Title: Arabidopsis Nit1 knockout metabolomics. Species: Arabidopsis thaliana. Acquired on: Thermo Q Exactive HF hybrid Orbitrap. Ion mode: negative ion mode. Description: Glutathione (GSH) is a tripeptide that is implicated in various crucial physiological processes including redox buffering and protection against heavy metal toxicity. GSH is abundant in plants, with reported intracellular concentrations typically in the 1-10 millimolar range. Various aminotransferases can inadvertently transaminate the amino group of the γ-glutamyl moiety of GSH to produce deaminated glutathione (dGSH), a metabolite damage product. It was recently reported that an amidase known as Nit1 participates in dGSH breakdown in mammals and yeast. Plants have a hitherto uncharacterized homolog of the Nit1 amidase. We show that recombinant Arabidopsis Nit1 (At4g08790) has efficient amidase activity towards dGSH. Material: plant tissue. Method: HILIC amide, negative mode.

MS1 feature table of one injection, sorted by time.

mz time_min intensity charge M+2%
252.008 6.66 5.7e5 - -
115.002 6.66 5.6e5 - -
338.089 6.66 5.6e5 - -
233.030 6.66 5.4e5 - -
277.068 6.66 5.1e5 - -
170.832 6.66 4.8e5 - -
96.921 6.66 4.4e5 - -
369.096 6.66 4.0e5 - -
355.104 6.66 3.8e5 - -
84.777 6.66 3.8e5 - -
366.096 6.66 3.8e5 - -
245.007 6.66 3.7e5 - -
216.993 6.66 3.6e5 - -
188.092 6.66 3.6e5 - -
457.245 6.66 3.6e5 - -
319.098 6.66 3.6e5 - -
149.023 6.66 3.4e5 - -
189.076 6.66 3.3e5 - -
289.057 6.66 3.3e5 - -
335.135 6.66 3.2e5 - -
116.927 6.66 3.2e5 - -
212.927 6.66 3.2e5 - -
200.056 6.66 3.0e5 - -
125.023 6.66 3.0e5 - -
120.995 6.66 2.9e5 - -
245.067 6.66 2.9e5 - -
329.015 6.66 2.8e5 - -
493.119 6.66 2.8e5 - -
231.064 6.66 2.8e5 - -
216.051 6.66 2.8e5 - -
166.832 6.66 2.8e5 - -
231.098 6.66 2.5e5 - -
85.767 6.66 2.5e5 - -
247.004 6.66 2.4e5 - -
426.214 6.66 2.4e5 - -
99.008 6.67 4.2e6 1 -
100.003 6.67 2.9e6 - -
117.018 6.67 2.3e6 - -
345.083 6.67 2.2e6 - -
255.822 6.67 2.1e6 - -
257.819 6.67 2.1e6 - -
221.030 6.67 1.9e6 - -
72.992 6.67 1.4e6 - -
149.045 6.67 9.0e5 - -
259.816 6.67 7.8e5 - -
155.865 6.67 6.8e5 - -
101.023 6.67 6.7e5 - -
312.073 6.67 3.3e5 - -
134.864 6.67 3.2e5 - -
563.177 6.67 3.2e5 - -
548.178 6.67 3.1e5 - -
319.031 6.67 3.0e5 - -
221.903 6.67 3.0e5 - -
119.946 6.67 2.9e5 - -
392.105 6.67 2.6e5 - -
341.088 6.67 2.6e5 - -
125.872 6.67 2.5e5 - -
135.029 6.67 2.5e5 - -
447.151 6.67 2.4e5 - -
321.038 6.67 3.0e6 1 33
408.079 6.67 1.2e6 1 -
124.039 6.67 4.7e5 - -
209.833 6.67 3.0e5 - -
203.056 6.67 2.5e5 - -
477.089 6.68 2.5e6 1 5
631.153 6.68 2.5e6 1 -
91.002 6.68 1.8e6 - -
201.802 6.68 1.2e6 - -
231.931 6.68 7.7e5 - -
71.265 6.68 7.0e5 - -
205.839 6.68 7.0e5 - -
108.021 6.68 6.7e5 - -
207.836 6.68 6.6e5 - -
193.815 6.68 6.4e5 - -
540.140 6.68 5.9e5 - -
691.174 6.68 4.7e5 - -
152.011 6.68 4.5e5 - -
625.142 6.68 4.4e5 - -
263.117 6.68 4.0e5 - -
181.837 6.68 3.8e5 - -
71.266 6.68 3.7e5 - -
537.110 6.68 3.5e5 - -
507.100 6.68 3.3e5 - -
241.046 6.68 3.2e5 - -
317.124 6.68 2.7e5 - -
519.099 6.68 2.5e5 - -
151.060 6.69 4.0e6 1 -
348.057 6.69 2.2e6 1 -
197.066 6.69 1.8e6 - -
480.119 6.69 1.2e6 1 -
445.903 6.69 4.7e5 1 98
208.064 6.69 3.6e5 - -
343.021 6.69 2.6e5 - -
100.003 6.70 2.0e6 1 -
152.001 6.70 4.4e5 - -
337.104 6.70 6.2e5 1 -
179.840 6.70 3.3e5 - -
254.015 6.71 2.0e6 1 -
108.901 6.71 8.3e5 - -
110.898 6.71 5.8e5 - -
124.990 6.71 5.2e5 - -
358.994 6.71 3.8e5 - -
321.092 6.71 3.5e5 1 -
386.013 6.71 3.3e5 - -
236.005 6.71 3.3e5 - -
91.002 6.72 1.7e6 - -
135.920 6.72 4.6e5 - -
162.939 6.72 3.9e5 - -
133.050 6.73 1.9e6 1 -
142.998 6.73 1.3e6 - -
463.049 6.73 5.8e5 1 6
170.038 6.73 3.4e5 1 -
81.045 6.73 2.6e5 - -
219.014 6.73 5.4e5 - -
145.949 6.73 3.6e5 - -
377.045 6.73 2.9e5 1 -
286.854 6.73 2.5e5 - -
253.002 6.74 2.7e5 1 -
124.990 6.75 1.3e6 1 5
203.082 6.75 1.1e6 1 -
287.044 6.75 5.8e5 1 6
327.130 6.75 2.5e5 1 -
233.078 6.76 1.4e6 1 -
143.045 6.76 7.7e5 - -
129.962 6.76 7.2e5 - -
248.033 6.77 1.9e6 1 8
739.211 6.78 4.4e5 1 10
378.204 6.78 3.8e5 1 -
129.962 6.79 1.7e6 - -
128.984 6.79 6.4e5 - -
128.931 6.80 7.2e5 - -
343.107 6.81 4.4e5 1 -
128.953 6.82 7.7e5 - -
128.949 6.84 2.7e5 - -
61.987 6.85 1.6e6 - -
128.950 6.86 3.6e5 - -
339.109 6.86 3.1e5 1 -
128.930 6.87 9.2e5 - -
128.985 6.89 1.3e6 - -
130.086 6.89 7.5e5 - -
478.089 6.89 4.9e5 - -
214.048 6.89 2.7e5 - -
562.050 6.89 2.5e5 - -
129.362 6.90 2.7e5 - -
632.729 6.92 3.2e6 1 49
716.691 6.92 1.4e6 1 59
800.653 6.92 7.6e5 1 78
384.840 6.92 6.9e5 - -
468.801 6.92 5.7e5 - -
300.878 6.92 5.5e5 - -
552.764 6.92 4.7e5 - -
74.220 6.92 4.5e5 - -
636.726 6.92 3.6e5 - -
884.614 6.92 3.2e5 1 86
128.557 6.92 2.9e5 - -
720.687 6.92 2.8e5 - -
95.211 6.92 2.6e5 - -
61.987 6.96 1.5e6 - -
385.114 6.96 2.9e5 1 -
158.045 6.96 2.4e5 - -
220.047 6.97 3.4e5 1 8
352.104 6.98 6.9e5 1 2
449.142 6.98 3.5e5 1 6
61.987 7.00 2.1e6 - -
145.949 7.00 4.2e5 - -
162.059 7.01 2.5e5 - -
61.987 7.03 2.1e6 - -
181.071 7.03 4.1e5 1 -
327.130 7.03 3.4e5 1 -
325.108 7.03 2.4e5 1 -
142.998 7.04 1.0e6 - -
145.949 7.04 6.5e5 - -
277.119 7.04 2.4e5 1 -
219.014 7.05 7.7e5 - -
130.086 7.05 4.5e5 - -
99.008 7.05 2.9e5 - -
389.113 7.05 2.8e5 1 -
220.082 7.05 1.0e6 1 -
341.124 7.05 2.5e5 1 -
351.178 7.07 6.8e5 1 2
214.048 7.07 6.0e5 1 7
130.086 7.08 2.3e6 1 -
351.069 7.09 1.2e6 1 8
99.008 7.09 3.7e5 - -
61.987 7.10 3.3e6 - -
345.083 7.11 3.1e5 1 -
299.077 7.11 3.0e5 1 -
129.975 7.13 2.6e5 - -
133.050 7.14 2.5e6 - -
142.998 7.14 2.1e6 1 1
266.088 7.14 1.7e6 1 7
173.008 7.14 1.6e6 - -
330.120 7.14 1.6e6 1 3
119.034 7.14 1.3e6 - -
352.104 7.14 1.1e6 1 3
145.949 7.14 7.8e5 - -
129.018 7.14 6.2e5 - -
99.008 7.14 6.1e5 1 -
71.013 7.14 4.7e5 - -
130.957 7.14 2.8e5 - -
